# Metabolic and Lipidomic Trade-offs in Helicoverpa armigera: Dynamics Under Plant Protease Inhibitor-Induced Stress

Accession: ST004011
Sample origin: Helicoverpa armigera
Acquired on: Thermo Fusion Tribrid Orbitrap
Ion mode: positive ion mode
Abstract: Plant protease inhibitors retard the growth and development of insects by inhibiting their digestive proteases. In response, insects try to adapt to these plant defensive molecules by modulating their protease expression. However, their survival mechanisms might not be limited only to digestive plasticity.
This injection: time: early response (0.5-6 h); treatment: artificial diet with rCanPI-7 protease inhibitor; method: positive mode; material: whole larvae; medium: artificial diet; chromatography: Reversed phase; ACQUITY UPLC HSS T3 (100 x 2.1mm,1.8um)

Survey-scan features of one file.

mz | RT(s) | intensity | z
485.355 | 33 | 4.2e5 | 1
365.103 | 33 | 4.1e5 | -
379.119 | 33 | 3.7e5 | -
541.171 | 33 | 2.7e5 | -
318.077 | 33 | 2.7e5 | -
462.193 | 33 | 2.2e5 | -
499.139 | 33 | 1.9e5 | -
329.082 | 33 | 1.4e5 | -
384.769 | 33 | 1.3e5 | 2
527.155 | 33 | 1.3e5 | -
553.258 | 33 | 1.1e5 | -
1105.509 | 33 | 5.2e4 | -
494.184 | 35 | 6.0e5 | 1
387.152 | 35 | 5.9e5 | 1
266.158 | 35 | 4.9e5 | 1
399.221 | 35 | 4.5e5 | 1
563.218 | 35 | 4.1e5 | 1
268.102 | 35 | 3.8e5 | -
282.118 | 35 | 3.6e5 | -
294.153 | 35 | 3.1e5 | -
502.215 | 35 | 2.9e5 | 1
383.190 | 35 | 2.7e5 | -
266.122 | 35 | 2.6e5 | 1
325.111 | 35 | 2.1e5 | -
519.189 | 35 | 2.1e5 | -
267.143 | 35 | 1.9e5 | -
610.316 | 35 | 1.8e5 | -
511.248 | 35 | 1.8e5 | -
578.210 | 35 | 1.6e5 | 1
607.378 | 35 | 1.6e5 | 1
522.200 | 35 | 1.5e5 | -
264.142 | 35 | 1.3e5 | -
433.206 | 35 | 1.1e5 | -
610.279 | 35 | 1.1e5 | -
357.174 | 35 | 1.1e5 | -
707.332 | 35 | 1.1e5 | -
315.110 | 35 | 1.1e5 | -
360.148 | 35 | 1.0e5 | -
312.127 | 35 | 9.9e4 | -
760.431 | 35 | 9.8e4 | -
456.206 | 35 | 9.4e4 | -
569.290 | 35 | 9.2e4 | -
302.194 | 35 | 8.5e4 | -
582.285 | 35 | 8.3e4 | -
324.105 | 35 | 8.0e4 | -
286.149 | 35 | 8.0e4 | -
284.132 | 35 | 7.3e4 | -
660.295 | 35 | 6.9e4 | -
510.178 | 35 | 6.7e4 | -
333.163 | 35 | 6.5e4 | -
282.113 | 35 | 6.3e4 | -
361.098 | 35 | 6.3e4 | -
667.336 | 35 | 6.2e4 | -
428.211 | 35 | 5.8e4 | -
537.263 | 35 | 5.8e4 | -
267.132 | 35 | 5.7e4 | -
585.371 | 35 | 5.4e4 | -
487.163 | 35 | 5.4e4 | -
577.258 | 35 | 5.3e4 | -
536.215 | 35 | 5.3e4 | -
252.106 | 35 | 5.0e4 | -
769.267 | 35 | 4.9e4 | -
564.356 | 35 | 4.8e4 | -
314.169 | 35 | 4.0e4 | -
265.110 | 37 | 7.9e5 | 1
537.300 | 37 | 4.9e5 | 1
515.113 | 37 | 3.8e5 | -
334.051 | 37 | 3.6e5 | -
478.167 | 37 | 3.4e5 | 1
381.077 | 37 | 3.3e5 | -
553.295 | 37 | 3.3e5 | 1
254.159 | 37 | 3.3e5 | 1
279.132 | 37 | 2.8e5 | 1
345.056 | 37 | 2.7e5 | -
282.047 | 37 | 2.4e5 | -
336.153 | 37 | 2.3e5 | -
280.090 | 37 | 2.3e5 | -
273.046 | 37 | 2.3e5 | -
307.042 | 37 | 2.2e5 | -
557.144 | 37 | 2.0e5 | -
260.051 | 37 | 1.7e5 | -
367.147 | 37 | 1.7e5 | -
395.092 | 37 | 1.7e5 | -
379.148 | 37 | 1.5e5 | -
343.159 | 37 | 1.4e5 | -
543.129 | 37 | 1.3e5 | -
286.174 | 37 | 1.2e5 | -
302.169 | 37 | 1.1e5 | -
315.045 | 37 | 1.1e5 | -
437.177 | 37 | 1.1e5 | -
239.147 | 37 | 1.0e5 | -
432.277 | 37 | 9.8e4 | -
350.084 | 37 | 9.7e4 | -
286.138 | 37 | 9.5e4 | -
300.200 | 37 | 9.3e4 | -
349.137 | 37 | 9.2e4 | -
322.053 | 37 | 9.1e4 | -
343.195 | 37 | 9.0e4 | -
328.137 | 37 | 8.9e4 | -
272.159 | 37 | 8.8e4 | -
523.252 | 37 | 8.6e4 | -
476.304 | 37 | 8.5e4 | -
346.051 | 37 | 8.5e4 | -
716.357 | 37 | 8.1e4 | -
357.211 | 37 | 8.0e4 | -
648.272 | 37 | 8.0e4 | -
344.226 | 37 | 7.9e4 | -
270.191 | 37 | 7.8e4 | -
608.251 | 37 | 7.8e4 | -
276.142 | 37 | 7.7e4 | -
316.210 | 37 | 7.6e4 | -
405.103 | 37 | 7.6e4 | -
316.184 | 37 | 7.6e4 | -
326.205 | 37 | 7.5e4 | -
278.085 | 37 | 7.1e4 | -
269.159 | 37 | 7.0e4 | -
520.329 | 37 | 6.7e4 | -
409.134 | 37 | 6.6e4 | -
592.220 | 37 | 6.4e4 | -
330.200 | 37 | 6.2e4 | -
293.061 | 37 | 6.1e4 | -
371.226 | 37 | 5.7e4 | -
424.216 | 37 | 5.6e4 | -
415.252 | 37 | 5.6e4 | -
531.306 | 37 | 5.4e4 | -
310.114 | 37 | 5.2e4 | -
539.279 | 37 | 4.9e4 | -
400.145 | 37 | 4.7e4 | -
549.204 | 37 | 4.7e4 | -
383.226 | 37 | 4.7e4 | -
357.137 | 37 | 4.5e4 | -
304.175 | 37 | 4.3e4 | -
295.163 | 37 | 4.2e4 | -
407.190 | 37 | 4.1e4 | -
321.129 | 39 | 7.8e5 | 1
425.108 | 39 | 6.6e5 | 1
377.143 | 39 | 4.7e5 | 1
283.173 | 39 | 3.5e5 | 1
273.119 | 39 | 3.3e5 | -
480.278 | 39 | 2.4e5 | 1
371.238 | 39 | 2.3e5 | -
257.991 | 39 | 2.2e5 | -
575.255 | 39 | 1.8e5 | -
283.049 | 39 | 1.8e5 | -
415.099 | 39 | 1.7e5 | -
365.155 | 39 | 1.6e5 | -
261.129 | 39 | 1.6e5 | -
409.181 | 39 | 1.5e5 | -
453.207 | 39 | 1.3e5 | -
388.252 | 39 | 1.2e5 | -
353.061 | 39 | 1.1e5 | -
541.258 | 39 | 9.0e4 | -
497.233 | 39 | 9.0e4 | -
401.284 | 39 | 8.6e4 | -
323.109 | 39 | 8.6e4 | -
324.130 | 39 | 8.5e4 | -
412.207 | 39 | 8.4e4 | -
336.068 | 39 | 8.4e4 | -
591.250 | 39 | 8.3e4 | -
327.045 | 39 | 8.3e4 | -
375.127 | 39 | 8.1e4 | -
440.247 | 39 | 8.0e4 | -
252.972 | 39 | 7.6e4 | -
391.037 | 39 | 7.5e4 | -
387.270 | 39 | 7.4e4 | -
382.188 | 39 | 7.3e4 | -
616.165 | 39 | 7.3e4 | -
540.336 | 39 | 6.6e4 | -
429.149 | 39 | 6.5e4 | -
305.088 | 39 | 6.4e4 | -
373.124 | 39 | 6.2e4 | -
261.143 | 39 | 5.8e4 | -
285.133 | 39 | 5.7e4 | -
302.148 | 39 | 5.6e4 | -
374.108 | 39 | 5.6e4 | -
265.153 | 39 | 5.4e4 | -
297.092 | 39 | 5.0e4 | -
288.190 | 39 | 4.9e4 | -
274.067 | 39 | 4.3e4 | -
281.105 | 41 | 5.9e5 | 1
263.137 | 41 | 2.4e5 | -
313.066 | 41 | 2.2e5 | -
407.011 | 41 | 1.4e5 | -
340.257 | 41 | 1.2e5 | -
403.134 | 41 | 9.3e4 | -
459.303 | 41 | 8.2e4 | -
273.073 | 41 | 7.9e4 | -
269.124 | 41 | 7.8e4 | -
439.289 | 41 | 7.6e4 | -
222.987 | 41 | 7.4e4 | -
288.201 | 41 | 7.2e4 | -
483.073 | 41 | 6.7e4 | -
279.168 | 41 | 6.0e4 | -
453.341 | 41 | 6.0e4 | -
327.199 | 41 | 5.6e4 | -
387.236 | 41 | 5.6e4 | -
317.097 | 41 | 5.6e4 | -
265.128 | 41 | 5.0e4 | -
298.095 | 41 | 4.3e4 | -
360.189 | 41 | 4.0e4 | -
349.160 | 42 | 1.8e5 | -
376.220 | 42 | 1.8e5 | -
331.127 | 42 | 1.2e5 | -
312.190 | 42 | 1.2e5 | -
342.236 | 42 | 1.2e5 | -
303.084 | 42 | 1.2e5 | -
369.211 | 42 | 1.1e5 | -
305.134 | 42 | 1.1e5 | -
503.092 | 42 | 7.5e4 | -
373.196 | 42 | 6.3e4 | -
260.195 | 42 | 6.2e4 | -
516.336 | 42 | 5.7e4 | -
672.436 | 42 | 5.4e4 | -
426.222 | 42 | 5.2e4 | -
255.216 | 42 | 5.2e4 | -
382.205 | 42 | 4.8e4 | -
357.238 | 42 | 4.7e4 | -
299.253 | 42 | 4.3e4 | -
311.123 | 44 | 5.3e5 | -
531.253 | 44 | 3.2e5 | 1
366.210 | 44 | 3.0e5 | 1
554.251 | 44 | 2.9e5 | 1
337.102 | 44 | 2.7e5 | -
570.337 | 44 | 1.8e5 | 1
328.231 | 44 | 1.7e5 | -
345.129 | 44 | 1.6e5 | -
300.191 | 44 | 1.6e5 | -
568.307 | 44 | 1.4e5 | -
371.165 | 44 | 1.3e5 | -
592.207 | 44 | 1.3e5 | -
647.390 | 44 | 1.1e5 | -
309.108 | 44 | 1.1e5 | -
413.154 | 44 | 1.1e5 | -
311.204 | 44 | 8.9e4 | -
584.316 | 44 | 8.9e4 | -
267.178 | 44 | 8.7e4 | -
351.200 | 44 | 8.0e4 | -
349.183 | 44 | 7.7e4 | -
359.144 | 44 | 7.5e4 | -
323.087 | 44 | 6.9e4 | -
285.074 | 44 | 6.4e4 | -
285.107 | 44 | 6.2e4 | -
604.261 | 44 | 5.5e4 | -
681.374 | 44 | 4.8e4 | -
372.257 | 44 | 4.7e4 | -
516.296 | 46 | 5.2e5 | 1
383.180 | 46 | 4.3e5 | 1
313.139 | 46 | 3.8e5 | 1
371.144 | 46 | 3.2e5 | 1
498.285 | 46 | 2.3e5 | -
479.249 | 46 | 2.1e5 | -
566.305 | 46 | 1.5e5 | -
381.165 | 46 | 1.5e5 | -
457.180 | 46 | 1.4e5 | -
448.289 | 46 | 1.3e5 | -
466.288 | 46 | 1.3e5 | -
459.196 | 46 | 1.1e5 | -
257.173 | 46 | 1.0e5 | -
341.134 | 46 | 8.8e4 | -
382.256 | 46 | 8.2e4 | -
464.297 | 46 | 7.9e4 | -
529.238 | 46 | 7.8e4 | -
267.097 | 46 | 7.8e4 | -
415.170 | 46 | 7.6e4 | -
353.134 | 46 | 7.2e4 | -
431.165 | 46 | 7.1e4 | -
329.134 | 46 | 7.0e4 | -
357.129 | 46 | 7.0e4 | -
399.175 | 46 | 6.7e4 | -
428.238 | 46 | 6.4e4 | -
510.324 | 46 | 6.4e4 | -
538.277 | 46 | 6.3e4 | -
327.118 | 46 | 6.2e4 | -
355.257 | 46 | 6.0e4 | -
283.092 | 46 | 5.9e4 | -
397.160 | 46 | 5.9e4 | -
515.279 | 46 | 5.9e4 | -
297.108 | 46 | 5.7e4 | -
371.252 | 46 | 5.7e4 | -
339.118 | 46 | 5.6e4 | -
369.128 | 46 | 5.5e4 | -
393.201 | 46 | 5.4e4 | -
355.170 | 46 | 5.1e4 | -
529.323 | 46 | 4.9e4 | -
439.278 | 46 | 4.2e4 | -
443.238 | 48 | 7.4e5 | 1
441.293 | 48 | 5.3e5 | 1
356.277 | 48 | 1.8e5 | 1
338.267 | 48 | 1.7e5 | -
330.194 | 48 | 1.7e5 | -
439.206 | 48 | 1.6e5 | -
344.144 | 48 | 1.6e5 | -
410.228 | 48 | 1.3e5 | -
337.139 | 48 | 1.3e5 | -
293.113 | 48 | 1.2e5 | -
319.092 | 48 | 1.1e5 | -
343.149 | 48 | 1.0e5 | -
307.128 | 48 | 8.2e4 | -
367.137 | 48 | 7.9e4 | -
373.267 | 48 | 7.8e4 | -
457.217 | 48 | 7.8e4 | -
256.189 | 48 | 7.7e4 | -
455.201 | 48 | 7.5e4 | -
548.295 | 48 | 7.4e4 | -
255.157 | 48 | 6.6e4 | -
402.282 | 48 | 6.5e4 | -
325.139 | 48 | 6.5e4 | -
288.178 | 48 | 6.2e4 | -
403.170 | 48 | 5.7e4 | -
347.181 | 48 | 5.6e4 | -
238.178 | 48 | 5.5e4 | -
526.274 | 48 | 5.5e4 | -
297.165 | 48 | 4.9e4 | -
446.273 | 48 | 4.8e4 | -
332.249 | 48 | 4.5e4 | -
475.287 | 48 | 4.5e4 | -
471.196 | 48 | 4.4e4 | -
295.149 | 48 | 4.4e4 | -
345.165 | 48 | 4.4e4 | -
288.216 | 48 | 4.4e4 | -
385.267 | 48 | 4.3e4 | -
385.160 | 48 | 4.3e4 | -
332.204 | 48 | 4.1e4 | -
481.324 | 48 | 4.1e4 | -
590.282 | 50 | 7.7e5 | 1
943.520 | 50 | 4.5e5 | 1
510.279 | 50 | 2.8e5 | 1
441.222 | 50 | 2.7e5 | 1
308.220 | 50 | 2.2e5 | 1
396.269 | 50 | 2.0e5 | 1
395.217 | 50 | 1.4e5 | -
328.222 | 50 | 1.2e5 | -
269.173 | 50 | 1.1e5 | -
508.264 | 50 | 1.1e5 | -
422.308 | 50 | 9.8e4 | -
415.199 | 50 | 6.9e4 | -
387.212 | 50 | 6.7e4 | -
320.216 | 50 | 6.4e4 | -
430.314 | 50 | 5.1e4 | -
287.183 | 50 | 4.8e4 | -
447.211 | 50 | 4.2e4 | -
344.210 | 51 | 9.8e5 | 1
568.321 | 51 | 8.5e5 | 1
309.204 | 51 | 3.8e5 | 1
297.144 | 51 | 3.6e5 | 1
399.283 | 51 | 2.7e5 | 1
574.308 | 51 | 2.4e5 | 1
398.287 | 51 | 2.1e5 | 1
606.277 | 51 | 1.9e5 | 1
385.196 | 51 | 1.5e5 | 1
462.339 | 51 | 1.2e5 | -
268.223 | 51 | 1.1e5 | -
441.186 | 51 | 8.0e4 | -
399.212 | 51 | 8.0e4 | -
407.157 | 51 | 7.5e4 | -
334.293 | 51 | 7.3e4 | -
413.191 | 51 | 7.1e4 | -
411.175 | 51 | 6.8e4 | -
341.170 | 51 | 6.7e4 | -
463.275 | 51 | 6.4e4 | -
392.217 | 51 | 6.2e4 | -
282.145 | 51 | 6.1e4 | -
307.188 | 51 | 6.1e4 | -
367.207 | 51 | 6.0e4 | -
590.301 | 51 | 5.9e4 | -
347.240 | 51 | 5.7e4 | -
448.324 | 51 | 5.6e4 | -
536.321 | 51 | 5.1e4 | -
239.163 | 51 | 5.0e4 | -
411.212 | 51 | 4.5e4 | -
372.272 | 51 | 4.4e4 | -
420.293 | 51 | 4.3e4 | -
393.165 | 51 | 4.2e4 | -
311.160 | 51 | 4.0e4 | -
550.310 | 53 | 1.1e6 | 1
365.170 | 53 | 1.1e6 | 1
295.129 | 53 | 8.1e5 | 1
371.217 | 53 | 7.2e5 | 1
458.345 | 53 | 4.7e5 | 1
311.219 | 53 | 4.6e5 | 1
275.199 | 53 | 4.1e5 | 1
405.272 | 53 | 3.9e5 | 1
291.193 | 53 | 3.8e5 | 1
513.243 | 53 | 2.7e5 | 1
481.264 | 53 | 2.5e5 | 1
349.196 | 53 | 2.5e5 | 1
532.300 | 53 | 2.4e5 | -
588.266 | 53 | 2.4e5 | 1
592.298 | 53 | 2.3e5 | 1
427.264 | 53 | 2.0e5 | 1
395.180 | 53 | 1.8e5 | 1
329.230 | 53 | 1.8e5 | -
464.280 | 53 | 1.7e5 | -
309.128 | 53 | 1.6e5 | -
344.241 | 53 | 1.6e5 | -
269.079 | 53 | 1.5e5 | -
504.269 | 53 | 1.5e5 | -
273.183 | 53 | 1.4e5 | -
391.183 | 53 | 1.3e5 | -
576.324 | 53 | 1.3e5 | -
